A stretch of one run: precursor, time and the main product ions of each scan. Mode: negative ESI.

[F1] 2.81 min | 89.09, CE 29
mz;height %
87.98;22
88.78;100

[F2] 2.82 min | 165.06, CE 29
mz;height %
58.79;4
59.79;75
60.77;8
73.81;29
74.72;20
75.93;9
83.92;5
84.86;4
85.84;3
86.94;7
90.82;5
91.84;4
92.84;15
99.90;11
100.91;17
101.83;25
102.84;10
104.92;5
105.93;3
117.89;12
118.84;12
120.06;3
120.96;32
131.89;13
132.77;36
133.98;8
135.11;6
135.82;25
136.88;96
137.83;8
145.94;3
146.91;100
147.97;9
148.88;52
149.91;4
165.00;31

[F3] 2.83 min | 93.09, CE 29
mz;height %
92.70;100

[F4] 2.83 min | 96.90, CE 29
mz;height %
52.80;2
96.76;100

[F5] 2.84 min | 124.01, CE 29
mz;height %
59.80;4
61.62;100
79.64;72
104.80;7
123.92;30

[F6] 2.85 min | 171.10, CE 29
mz;height %
124.92;4
125.95;2
127.07;9
127.95;1
152.08;3
153.03;15
153.94;11
156.87;1
170.97;100

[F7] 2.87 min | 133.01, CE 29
mz;height %
114.99;4
132.94;100

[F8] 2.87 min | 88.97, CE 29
mz;height %
87.89;19
88.80;100

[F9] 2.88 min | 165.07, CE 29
mz;height %
59.81;5
60.84;7
72.78;6
73.75;24
74.71;16
75.66;7
84.81;5
86.91;6
90.90;4
92.68;16
100.15;6
100.84;15
101.82;20
102.93;8
105.93;4
116.85;3
117.88;6
118.73;6
119.94;10
120.80;27
121.81;5
132.05;7
132.90;29
133.99;10
134.85;4
135.98;28
136.85;100
137.73;6
146.32;10
146.96;76
147.97;9
148.93;52
149.85;4
165.02;36

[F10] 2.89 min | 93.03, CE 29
mz;height %
91.82;8
92.72;100

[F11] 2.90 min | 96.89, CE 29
mz;height %
52.66;3
96.70;100

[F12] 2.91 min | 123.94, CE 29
mz;height %
59.89;4
61.75;100
79.62;80
91.79;4
103.92;4
104.92;8
123.93;29

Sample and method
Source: Nicotiana tabacum
Material: leaf
Strain: White Burley
Method: LC-MS negative ion mode, Thermo LTQ
Data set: M-CMV infected Nicotiana tabacum
